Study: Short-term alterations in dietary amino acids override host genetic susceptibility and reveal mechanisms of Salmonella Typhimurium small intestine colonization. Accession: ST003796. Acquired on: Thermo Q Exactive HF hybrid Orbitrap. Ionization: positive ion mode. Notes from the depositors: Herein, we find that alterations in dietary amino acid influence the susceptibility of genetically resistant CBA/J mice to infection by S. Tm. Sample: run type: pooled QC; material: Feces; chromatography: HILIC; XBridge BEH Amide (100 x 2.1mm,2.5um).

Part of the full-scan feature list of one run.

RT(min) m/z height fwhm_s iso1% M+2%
7.82 219.098 1.3e6 5 - -
7.82 519.241 5.8e5 5 24 -
7.82 547.272 4.0e5 6 25 -
7.83 688.406 1.1e6 6 39 9
7.83 642.251 6.0e5 4 33 -
7.83 190.097 5.7e5 6 - -
7.83 360.268 4.6e5 5 - -
7.83 171.076 4.2e5 6 - -
7.83 293.145 3.9e5 6 - -
7.84 101.071 1.1e6 6 6 -
7.84 746.405 6.8e5 5 - -
7.84 274.140 5.5e5 12 19 -
7.84 446.224 5.0e5 5 - -
7.84 234.087 4.9e5 7 - -
7.85 359.265 2.2e6 6 - -
7.85 106.050 1.6e6 1 - -
7.87 131.054 3.5e6 1 - -
7.87 256.093 4.1e5 5 - -
7.87 289.150 9.1e5 6 14 -
7.87 416.287 1.8e6 5 22 -
7.88 387.271 1.1e6 6 - -
7.88 342.156 8.0e5 5 - -
7.88 556.803 7.4e5 5 50 -
7.88 546.288 6.0e5 4 - -
7.88 534.241 5.5e5 5 22 -
7.88 595.356 4.4e5 5 33 -
7.88 390.187 4.0e5 5 - -
7.88 245.132 1.2e6 5 - -
7.88 290.134 9.6e5 10 15 -
7.88 145.145 5.0e5 4 - -
7.89 370.208 5.2e5 6 - -
7.89 660.429 4.5e5 4 - -
7.89 763.943 1.6e6 4 95 -
7.89 206.102 1.3e6 12 - -
7.89 352.198 5.1e5 9 - -
7.89 190.119 5.1e5 5 - -
7.90 191.103 1.7e6 4 8 -
7.90 88.040 9.5e5 2 - -
7.90 431.225 5.9e5 5 27 -
7.90 287.117 2.8e6 4 - -
7.90 230.114 1.5e6 8 - -
7.90 459.197 7.6e5 5 24 -
7.90 362.201 6.1e5 4 - -
7.91 266.123 2.9e6 13 11 -
7.91 672.335 8.8e5 10 - -
7.91 482.191 6.9e5 5 - -
7.91 832.417 4.5e5 4 57 -
7.91 331.234 5.8e5 5 22 -
7.91 538.264 4.6e5 5 - -
7.91 333.177 4.6e5 4 19 -
7.91 572.150 4.1e5 5 - -
7.92 361.198 3.1e6 5 - -
7.92 333.192 1.3e6 4 18 -
7.92 88.040 1.3e6 3 - -
7.92 200.103 1.0e6 4 - -
7.92 622.799 7.1e5 5 68 -
7.93 74.096 3.4e6 7 - -
7.93 374.203 1.1e6 5 20 -
7.93 631.377 1.0e6 5 29 -
7.94 199.083 1.8e6 4 9 -
7.94 167.118 6.0e5 6 - -
7.94 605.268 5.8e5 5 - -
7.94 247.058 4.7e5 4 - -
7.94 396.185 4.4e5 4 20 -
7.94 288.075 3.9e5 6 - -
7.95 74.096 3.5e6 7 - -
7.95 492.242 1.6e6 8 54 -
7.95 486.221 7.2e5 3 18 -
7.95 303.145 7.1e5 6 - -
7.95 365.105 5.9e5 20 19 -
7.95 248.124 4.5e5 5 - -
7.95 368.229 9.3e5 6 22 -
7.95 184.073 4.2e5 5 - -
7.95 360.150 7.5e5 6 15 -
7.95 259.107 5.6e5 5 - -
7.96 314.109 1.4e6 6 13 -
7.96 219.098 1.2e6 5 - -
7.96 591.350 9.7e5 5 36 -
7.96 104.107 1.8e6 5 - -
7.96 515.248 1.0e6 4 22 -
7.97 515.213 1.4e6 4 19 -
7.97 543.242 1.0e6 6 22 -
7.97 360.188 4.5e5 7 18 -
7.97 280.092 2.4e6 5 9 -
7.97 357.249 8.5e5 20 - -
7.97 398.203 4.6e5 7 22 -
7.98 154.134 2.3e6 1 - -
7.98 356.181 1.0e6 5 17 -
7.98 252.171 6.0e5 6 16 -
7.98 598.392 4.0e5 5 32 -
7.98 189.087 6.6e5 5 - -
7.98 733.905 5.4e5 5 82 -
7.99 295.184 5.1e5 5 - -
7.99 154.134 3.3e6 1 10 -
7.99 184.108 4.5e5 6 - -
8.00 430.302 4.5e5 7 - -
8.00 564.213 5.2e5 6 21 -
8.01 154.134 3.4e6 1 9 -
8.01 294.181 2.6e6 5 - -
8.01 116.034 8.8e5 3 - -
8.01 155.043 8.4e5 5 - -
8.02 87.056 1.3e6 6 - -
8.02 359.240 1.1e6 6 - -
8.02 490.192 5.0e5 14 - -
8.02 199.121 4.3e5 4 - -
8.02 561.811 4.0e5 5 48 -
8.03 322.187 2.8e6 5 18 -
8.03 859.412 6.1e5 5 102 -
8.03 515.355 6.0e5 5 28 -
8.03 366.213 4.1e5 17 - -
8.05 361.172 1.5e6 6 14 -
8.06 359.265 1.7e6 7 - -
8.06 177.087 2.3e6 4 7 -
8.07 345.224 6.8e5 5 16 -
8.08 231.145 1.2e6 6 - -
8.08 411.235 1.0e6 4 22 -
8.08 182.092 2.7e6 6 10 -
8.09 269.161 2.0e6 5 12 -
8.09 340.198 7.7e5 5 19 -
8.09 795.472 1.3e6 6 44 10
8.09 304.150 7.5e5 6 12 -
8.10 398.240 2.6e6 6 42 -
8.10 83.061 8.9e5 6 - -
8.10 226.080 5.9e5 4 - -
8.11 230.114 3.3e6 2 - -
8.11 176.103 2.9e6 1 - -
8.11 204.098 2.2e6 5 - -
8.11 301.114 4.6e5 4 12 -
8.12 319.140 2.4e6 5 - -
8.12 343.197 5.6e5 5 17 -
8.12 333.192 1.1e6 5 - -
8.13 320.144 6.1e5 6 - -
8.13 508.261 5.5e5 5 19 -
8.14 393.286 5.3e5 7 23 -
8.14 402.198 4.8e5 5 18 -
8.15 159.076 3.3e6 5 - -
8.15 221.113 1.1e6 5 10 -
8.15 462.219 5.1e5 8 25 -
8.15 501.339 4.2e5 6 29 -
8.16 326.182 1.4e6 7 16 -
8.16 198.085 5.7e5 5 - -
8.18 322.143 1.1e6 7 - -
8.18 334.161 6.4e5 6 - -
8.18 585.372 1.2e6 6 30 -
8.18 293.189 6.2e5 4 - -
8.18 375.192 4.8e5 5 24 -
8.19 319.161 5.2e5 8 - -
8.19 692.372 6.6e5 6 38 -
8.20 229.130 3.1e6 7 10 -
8.20 260.197 3.0e6 6 13 -
8.20 473.308 8.5e5 6 - -
8.20 509.272 7.6e5 5 35 -
8.20 876.024 5.6e5 6 89 -
8.20 642.351 5.4e5 4 70 -
8.20 345.177 5.2e5 7 - -
8.21 505.311 4.0e5 6 44 -
8.21 405.198 1.9e6 5 18 -
8.22 374.166 2.9e6 4 13 3
8.22 379.121 2.9e6 6 15 3
8.22 195.086 1.3e6 4 8 -
8.22 276.119 1.2e6 18 13 -
8.22 357.139 1.2e6 4 15 -
8.22 81.034 5.1e5 5 - -
8.22 274.212 3.1e6 5 14 -
8.22 735.253 6.8e5 4 - -
8.22 501.194 5.7e5 4 - -
8.22 716.321 4.0e5 4 - -
8.23 465.208 5.0e5 5 24 -
8.23 709.351 9.3e5 6 31 9
8.23 721.237 5.2e5 5 40 -
8.23 536.219 2.1e6 4 21 5
8.23 295.184 7.8e5 5 - -
8.23 263.124 4.5e5 8 - -
8.24 288.228 2.1e6 5 15 -
8.24 144.618 1.5e6 6 - -
8.24 179.103 7.3e5 5 - -
8.24 460.313 4.1e5 8 - -
8.25 310.095 1.1e6 5 - -
8.25 302.171 7.0e5 4 - -
8.25 678.382 6.1e5 6 - -
8.25 456.207 5.1e5 19 - -
8.25 365.174 4.9e5 5 - -
8.25 219.098 3.4e6 4 9 -
8.25 545.304 1.7e6 4 21 -
8.25 308.091 1.1e6 5 12 -
8.25 362.155 4.2e5 6 - -
8.26 97.029 1.3e6 6 - -
8.26 127.039 9.4e5 6 - -
8.26 359.240 3.2e6 4 - -
8.26 216.063 2.7e6 5 - -
8.26 85.029 2.0e6 5 5 -
8.26 145.050 1.7e6 6 - -
8.26 522.203 1.6e6 5 24 5
8.26 389.251 7.6e5 5 - -
8.26 488.308 6.6e5 5 29 -
8.26 109.028 4.8e5 7 - -
8.27 532.288 2.6e6 4 27 3
8.27 202.069 1.1e6 4 - -
8.27 238.155 9.2e5 5 - -
8.27 385.256 7.1e5 30 - -
8.27 663.863 6.6e5 4 65 -
8.27 540.314 4.0e5 5 32 -
8.27 686.262 4.0e5 4 35 -
8.27 144.066 1.8e6 6 8 -
8.27 446.297 6.3e5 5 26 -
8.27 163.060 4.6e5 5 - -
8.27 617.362 4.4e5 4 32 -
8.28 516.314 7.4e5 4 24 -
8.28 163.079 6.0e5 7 - -
8.28 501.314 5.5e5 4 19 -
8.28 416.287 5.4e5 4 23 -
8.28 360.243 4.9e5 5 - -
8.28 434.240 4.7e5 4 - -
8.28 612.856 3.2e6 5 54 -
8.28 317.218 3.0e6 4 15 -
8.28 345.224 2.1e6 5 16 -
8.28 402.271 5.6e5 7 - -
8.28 301.151 5.1e5 7 - -
8.28 545.329 4.0e5 5 25 -
8.29 414.271 7.0e5 11 23 -
8.30 177.087 1.5e6 6 8 -
8.30 219.134 1.5e6 5 10 -
8.30 375.187 4.3e5 7 - -
8.31 383.204 7.8e5 11 - -
8.32 251.070 8.8e5 5 - -
8.32 445.782 6.4e5 5 48 -
8.32 306.129 5.3e5 5 - -
8.32 371.240 5.2e5 8 - -
8.32 541.155 5.0e5 5 - -
8.32 453.245 8.1e5 11 - -
8.32 908.447 7.8e5 9 - -
8.32 417.245 6.9e5 6 - -
8.32 474.292 6.9e5 5 24 -
8.32 471.220 4.0e5 5 - -
8.33 388.182 6.4e5 6 16 -
8.33 205.082 1.8e6 6 8 -
8.33 110.071 4.1e5 7 - -
8.34 155.093 1.8e6 6 - -
8.34 454.275 4.3e5 4 43 -
8.34 347.156 1.1e6 9 15 -
8.34 410.165 4.3e5 6 - -
8.35 231.098 2.2e6 6 - -
8.35 732.338 1.8e6 5 74 -
8.35 249.108 1.7e6 6 12 -
8.35 304.100 8.7e5 15 13 -
8.35 137.610 7.5e5 4 - -
8.36 203.150 3.4e6 2 - -
8.36 131.129 2.1e6 4 7 -
8.36 340.198 1.7e6 6 - -
8.36 708.877 1.0e6 5 78 -
8.36 189.179 4.8e5 6 - -
8.37 277.103 1.7e6 6 - -
8.38 187.144 2.1e6 5 - -
8.38 564.332 4.9e5 4 32 -
8.38 365.105 1.4e6 17 - -
8.38 354.213 9.7e5 5 - -
8.39 428.220 4.8e5 4 42 -
8.39 373.172 4.2e5 20 - -
8.39 325.113 8.9e5 6 - -
8.39 397.219 7.6e5 5 21 -
8.40 365.239 7.1e5 3 19 -
8.40 218.114 3.0e6 5 11 -
8.40 361.153 1.3e6 6 - -
8.40 116.034 6.1e5 1 - -
8.40 707.221 5.9e5 4 39 -
8.40 515.330 6.1e5 5 26 -
8.40 128.623 4.5e5 3 - -
8.41 88.040 2.0e6 2 - -
8.41 152.628 8.2e5 6 30 -
8.41 243.170 2.0e6 5 12 -
8.41 403.193 8.2e5 5 - -
8.41 434.188 5.4e5 4 - -
8.41 403.230 5.0e5 6 19 -
8.42 116.034 1.8e6 1 - -
8.42 204.098 1.7e6 1 - -
8.42 362.155 4.6e5 4 - -
8.42 230.114 4.9e5 4 - -
8.43 317.145 8.5e5 5 - -
8.43 400.771 6.7e5 6 54 -
8.43 318.129 5.4e5 4 - -
8.43 258.169 5.3e5 4 23 -
8.43 235.092 4.3e5 4 - -
8.43 374.165 2.1e6 5 14 -
8.43 558.361 9.2e5 6 - -
8.43 310.095 9.1e5 5 - -
8.43 195.086 6.9e5 5 - -
8.43 589.355 6.6e5 5 25 -
8.43 473.308 5.4e5 6 24 -
8.43 405.161 4.8e5 5 - -
8.44 374.239 1.7e6 5 20 -
8.44 357.139 6.5e5 4 21 -
8.44 333.140 5.1e5 8 - -
8.44 375.235 4.4e5 7 - -
8.44 721.237 7.8e5 5 35 -
8.44 116.034 3.0e6 2 - -
8.44 491.180 1.8e6 4 22 -
8.44 361.244 1.4e6 5 - -
8.44 187.071 8.5e5 10 - -
8.45 204.098 3.0e6 2 8 -
8.45 331.234 2.1e6 5 - -
8.45 560.863 1.0e6 6 60 -
8.45 186.087 6.2e5 4 - -
8.45 480.281 4.6e5 6 - -
8.45 361.172 4.3e5 11 - -
8.45 235.101 6.6e5 13 - -
8.45 600.371 5.9e5 5 37 -
8.46 74.024 1.9e6 6 - -
8.46 536.218 5.7e5 3 - -
8.46 184.108 5.4e5 5 - -
8.46 332.237 4.3e5 4 - -
8.47 329.157 1.0e6 5 14 -
8.47 715.409 7.3e5 5 - -
8.47 735.253 6.7e5 4 - -
8.47 402.246 5.3e5 6 21 -
8.47 641.869 5.2e5 5 50 -
8.47 987.483 1.8e6 5 124 -
8.47 379.121 1.5e6 6 15 -
8.47 287.135 1.0e6 5 - -
8.47 356.193 9.4e5 6 18 -
8.47 363.187 9.2e5 4 18 -
8.47 428.287 6.3e5 10 - -
8.47 388.255 4.6e5 7 26 -
8.47 278.135 6.8e5 6 16 -
8.47 575.280 4.8e5 4 69 -
8.47 322.161 4.1e5 5 - -
8.48 345.249 2.3e6 5 19 -
8.48 246.097 1.3e6 9 - -
8.48 348.140 1.0e6 5 - -
8.48 641.367 7.5e5 5 - -
8.48 238.038 6.5e5 5 - -
8.48 317.218 2.3e6 7 15 -
8.48 417.245 1.7e6 5 18 -
8.48 319.161 5.3e5 6 - -
8.48 480.616 4.1e5 4 - -
8.50 469.240 4.2e5 4 - -
8.50 630.382 4.3e5 6 - -
8.50 446.297 4.0e5 6 24 -
8.51 312.166 4.6e5 9 - -
8.51 351.158 5.4e5 7 - -
8.51 389.250 4.5e5 5 20 -
8.51 198.087 4.1e5 5 - -
8.52 287.117 4.1e5 4 - -
8.52 488.283 3.9e5 5 26 -
8.52 345.224 7.2e5 5 - -
8.53 343.234 5.2e5 13 - -
8.53 520.839 5.1e5 4 43 -
8.53 305.145 4.2e5 6 - -
8.54 168.077 2.1e6 2 - -
8.54 343.172 9.8e5 6 - -
8.54 441.209 4.2e5 6 - -
8.54 144.618 3.4e6 6 - -
8.54 145.120 5.8e5 6 - -
8.54 446.152 4.6e5 5 26 -
8.55 288.228 2.8e6 6 - -
8.55 306.159 9.5e5 5 - -
8.55 462.219 8.4e5 5 - -
8.55 475.241 7.9e5 4 20 -
8.55 571.320 7.3e5 5 28 -
8.55 384.188 1.6e6 7 19 -
8.55 877.441 1.3e6 6 45 -
8.55 163.071 1.0e6 5 - -
8.55 278.153 9.9e5 4 - -
8.55 319.150 7.2e5 4 - -
8.55 383.204 4.5e5 6 - -
8.55 490.287 4.1e5 4 16 -
8.56 439.224 2.3e6 6 47 -
8.56 289.231 4.0e5 5 - -
8.57 207.098 2.1e6 5 7 -
8.57 401.737 1.1e6 5 32 -
8.57 206.654 5.2e5 5 - -
8.57 517.311 5.0e5 6 52 -
8.58 585.330 7.2e5 4 59 -
8.58 802.467 6.6e5 5 41 15
8.58 346.172 6.4e5 5 22 -
8.58 331.161 5.5e5 11 - -
8.60 408.224 1.6e6 5 - -
8.60 216.147 7.7e5 6 28 -
8.60 206.152 2.3e6 8 - -
8.60 854.404 4.9e5 5 51 -
8.61 225.123 3.1e6 7 12 -
8.61 174.076 2.2e6 5 8 -
8.61 347.229 1.4e6 6 16 -
8.61 473.283 1.3e6 5 - -
8.61 389.239 1.3e6 5 19 -
8.61 797.687 1.2e6 6 121 -
8.61 334.124 6.2e5 7 16 -
8.61 446.261 5.7e5 5 21 -
8.61 255.134 5.9e5 7 - -
8.61 451.230 4.5e5 5 23 -
8.62 235.093 1.0e6 5 9 -
8.62 86.097 3.2e6 5 6 -
8.62 599.291 5.1e5 6 22 -
8.62 103.123 1.7e6 4 7 -
8.62 170.092 8.8e5 8 9 -
8.62 203.139 5.8e5 5 - -
8.63 234.109 2.3e6 5 8 -
8.63 332.156 1.2e6 5 15 -
8.63 248.124 1.2e6 4 - -
8.63 617.362 6.3e5 4 27 -
8.63 591.273 4.0e5 5 - -
